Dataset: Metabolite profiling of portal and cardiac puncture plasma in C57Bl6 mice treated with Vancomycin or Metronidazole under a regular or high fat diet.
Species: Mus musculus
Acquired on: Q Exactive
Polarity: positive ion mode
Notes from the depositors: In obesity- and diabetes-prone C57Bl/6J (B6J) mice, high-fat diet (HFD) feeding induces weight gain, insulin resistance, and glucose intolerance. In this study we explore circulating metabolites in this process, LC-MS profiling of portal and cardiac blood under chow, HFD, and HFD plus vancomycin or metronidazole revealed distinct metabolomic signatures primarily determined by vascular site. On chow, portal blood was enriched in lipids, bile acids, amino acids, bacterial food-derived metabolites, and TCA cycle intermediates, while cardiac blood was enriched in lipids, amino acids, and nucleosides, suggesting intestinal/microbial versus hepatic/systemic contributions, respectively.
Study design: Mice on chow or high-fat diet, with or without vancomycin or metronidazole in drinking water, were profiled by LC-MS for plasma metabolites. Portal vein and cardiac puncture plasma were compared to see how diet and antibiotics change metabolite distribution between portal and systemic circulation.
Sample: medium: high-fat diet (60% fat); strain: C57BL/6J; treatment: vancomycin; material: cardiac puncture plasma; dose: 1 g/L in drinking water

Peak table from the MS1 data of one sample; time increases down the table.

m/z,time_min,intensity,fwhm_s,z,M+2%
331.949,7.79,1.8e5,2,-,-
130.586,7.79,1.8e5,2,-,-
628.293,7.79,4.8e5,3,1,-
164.028,7.79,4.2e5,3,-,-
532.277,7.79,3.1e5,2,-,-
532.334,7.80,3.0e5,3,1,-
189.051,7.80,2.2e5,4,-,-
580.275,7.80,2.1e5,3,-,-
151.096,7.80,2.0e5,5,-,-
102.127,7.80,2.7e6,2,-,-
106.049,7.80,1.6e6,1,-,-
282.118,7.80,2.8e5,2,-,-
130.086,7.80,6.9e5,4,-,-
150.112,7.80,3.6e5,3,-,-
627.281,7.80,2.0e5,2,-,-
181.960,7.81,5.9e5,3,-,-
130.082,7.82,2.9e5,4,-,-
610.304,7.82,2.8e5,4,1,-
246.168,7.82,1.4e6,5,-,-
626.278,7.82,5.0e5,3,-,-
561.292,7.82,4.5e5,2,-,-
496.396,7.82,2.2e5,1,-,-
165.987,7.83,7.6e5,4,-,-
560.289,7.84,1.2e6,3,-,-
478.327,7.84,3.8e5,2,-,-
786.469,7.84,1.8e5,2,-,-
502.325,7.84,2.4e5,4,-,-
318.188,7.84,1.9e5,4,-,-
536.290,7.84,1.7e6,5,-,-
508.337,7.84,6.0e5,4,1,-
510.389,7.84,5.2e5,4,1,-
88.039,7.85,6.1e5,3,-,-
247.172,7.85,1.9e5,5,-,-
124.333,7.85,1.7e5,3,-,-
86.096,7.85,9.5e5,3,-,-
778.480,7.85,2.1e5,3,-,-
603.281,7.85,2.0e5,1,-,-
124.082,7.86,7.9e5,4,-,-
537.294,7.86,4.7e5,6,-,-
465.283,7.86,4.7e5,5,-,-
150.013,7.86,4.8e5,5,-,-
765.979,7.86,2.7e5,2,-,-
479.329,7.87,2.1e5,2,-,-
540.362,7.87,7.6e5,4,1,-
602.279,7.88,5.2e5,9,-,-
465.784,7.88,3.0e5,5,-,-
118.064,7.88,2.3e5,8,-,-
599.434,7.88,2.3e5,4,-,-
777.979,7.88,2.2e5,1,-,-
162.075,7.88,2.2e5,21,-,-
540.303,7.88,1.7e5,5,-,-
586.305,7.88,5.6e5,7,-,-
116.106,7.88,4.7e5,4,-,-
120.101,7.89,1.4e6,2,1,-
556.276,7.89,2.8e5,4,1,-
90.054,7.89,1.2e6,1,-,-
508.373,7.89,1.2e6,3,1,-
245.148,7.89,2.1e5,4,-,-
143.153,7.91,3.4e5,21,-,-
134.018,7.91,6.9e5,1,-,-
90.976,7.91,4.0e5,5,-,-
482.321,7.92,1.7e6,4,1,-
84.911,7.92,1.8e5,5,-,-
532.277,7.93,1.8e6,3,1,-
516.303,7.93,1.3e6,4,1,-
520.278,7.93,5.8e5,3,1,-
645.320,7.93,3.0e5,3,1,-
629.346,7.94,8.2e5,4,1,-
504.303,7.94,5.0e5,3,1,4
562.323,7.94,4.1e5,5,-,-
697.332,7.94,1.8e5,4,1,-
627.330,7.95,2.4e5,3,-,-
329.007,7.95,7.2e5,3,-,-
492.306,7.95,2.6e5,4,1,-
344.981,7.95,2.3e5,3,-,-
91.058,7.96,1.8e6,2,1,-
372.049,7.96,9.5e5,3,1,7
578.133,7.96,2.9e5,3,1,-
646.119,7.96,2.8e5,3,1,-
388.023,7.96,2.0e5,3,-,-
662.093,7.96,1.7e5,3,-,-
149.992,7.96,2.4e6,4,1,8
356.075,7.96,2.1e6,3,1,-
165.966,7.96,1.4e6,3,1,14
520.313,7.96,1.1e6,3,1,8
313.033,7.96,8.6e5,3,-,-
261.020,7.96,6.1e5,3,1,7
522.353,7.96,4.3e5,5,-,-
467.104,7.96,3.8e5,3,1,-
786.593,7.96,2.9e5,8,1,21
689.160,7.96,2.2e5,3,1,-
131.081,7.96,2.1e5,3,-,-
276.994,7.96,1.8e5,3,-,-
572.326,7.96,1.7e5,3,1,-
504.339,7.97,1.8e6,3,1,3
245.046,7.97,1.0e6,3,1,-
615.366,7.97,5.1e5,3,1,-
546.350,7.97,4.8e5,4,1,-
758.562,7.97,3.2e5,7,-,-
535.092,7.97,2.4e5,3,1,-
370.049,7.97,2.9e5,6,-,-
653.346,7.97,2.3e5,5,-,-
91.058,7.98,1.7e6,2,-,-
468.305,7.98,2.5e6,3,1,5
202.117,7.98,1.6e6,7,1,-
118.060,7.98,8.2e5,2,-,-
601.316,7.98,2.7e5,3,1,-
490.287,7.99,1.2e6,3,1,-
512.331,7.99,7.9e5,4,1,-
534.313,7.99,4.6e5,3,1,-
550.287,7.99,3.9e5,3,1,9
348.067,7.99,1.8e6,6,1,-
506.261,7.99,9.1e5,4,1,7
156.016,7.99,6.7e5,3,-,-
131.117,8.00,1.6e6,3,1,-
355.279,8.00,7.6e5,4,-,-
140.042,8.00,2.8e5,3,-,-
445.285,8.00,1.8e5,5,2,-
474.288,8.00,2.6e5,7,-,-
487.798,8.00,1.8e5,4,2,-
104.106,8.02,7.0e5,2,-,-
487.295,8.02,4.0e5,5,-,-
304.173,8.02,8.0e5,5,-,-
114.091,8.02,9.0e5,4,1,-
126.091,8.02,4.9e5,1,1,-
106.086,8.02,3.8e5,4,1,-
563.798,8.04,1.9e5,4,2,-
217.103,8.04,2.1e5,11,-,-
143.117,8.05,1.3e6,3,1,-
126.091,8.05,7.5e5,2,-,-
270.108,8.05,3.1e5,3,1,4
135.101,8.05,2.5e5,22,-,-
139.122,8.05,2.4e5,19,-,-
254.134,8.05,4.7e5,3,1,-
131.044,8.05,3.4e5,4,-,-
552.808,8.05,2.1e5,3,2,-
171.185,8.06,4.8e5,489,-,-
334.257,8.06,4.0e5,4,1,-
167.633,8.06,3.0e5,1,2,-
233.677,8.06,2.9e5,2,2,-
204.675,8.06,2.8e5,3,2,-
173.200,8.06,2.5e5,28,-,-
120.002,8.07,7.2e5,2,-,-
171.016,8.07,1.0e6,1,-,-
562.323,8.08,3.2e5,5,1,8
90.054,8.08,1.5e6,1,-,-
354.137,8.08,2.4e5,3,1,-
208.971,8.09,7.7e5,3,1,16
391.120,8.09,5.1e5,3,1,-
546.350,8.09,4.2e5,4,1,-
154.047,8.09,2.6e5,3,-,-
543.322,8.09,1.7e5,4,-,-
192.998,8.09,1.7e6,3,1,8
87.055,8.09,5.9e5,4,-,-
347.031,8.09,2.9e5,2,-,-
177.024,8.10,2.5e6,3,1,-
518.319,8.10,1.1e6,4,1,-
152.067,8.10,5.7e5,2,1,-
331.057,8.10,4.5e5,3,1,-
135.976,8.10,3.7e5,4,-,-
134.044,8.10,3.5e5,8,-,-
116.034,8.10,3.1e5,4,-,-
633.318,8.10,2.6e5,3,2,-
485.092,8.10,2.3e5,2,-,-
614.340,8.10,2.1e5,3,2,-
428.071,8.10,1.8e5,3,-,-
120.002,8.10,1.3e6,3,1,-
625.331,8.10,6.0e5,2,2,-
647.313,8.10,4.8e5,4,2,-
213.037,8.10,3.3e5,2,-,-
174.049,8.10,2.9e5,3,-,-
302.157,8.10,2.4e5,2,-,-
175.082,8.10,2.1e5,2,-,-
189.051,8.10,2.0e5,18,-,-
274.037,8.10,2.0e5,3,-,-
655.301,8.10,1.9e5,3,2,-
542.319,8.11,6.3e5,4,-,-
144.981,8.11,5.1e5,22,1,-
636.322,8.11,3.9e5,3,2,-
427.300,8.11,3.0e5,5,1,-
132.065,8.11,7.9e5,1,-,-
658.304,8.11,1.9e5,4,2,-
427.801,8.12,1.7e5,3,2,-
345.136,8.13,9.6e5,3,1,4
496.301,8.13,5.1e5,10,2,-
116.070,8.15,4.8e5,1,-,-
173.077,8.15,3.0e5,14,1,-
509.309,8.15,2.6e5,4,1,-
151.143,8.16,1.4e6,3,1,-
167.021,8.17,7.5e5,1,-,-
110.026,8.17,2.5e5,3,-,-
90.054,8.18,8.5e5,7,-,-
207.013,8.18,1.5e6,6,-,-
191.039,8.19,2.8e6,7,-,-
101.070,8.19,1.7e6,1,-,-
203.113,8.19,4.2e5,4,-,-
391.281,8.19,2.4e5,30,1,-
315.125,8.19,1.4e6,4,-,-
302.157,8.19,5.9e5,3,-,-
358.206,8.19,2.0e5,1,-,-
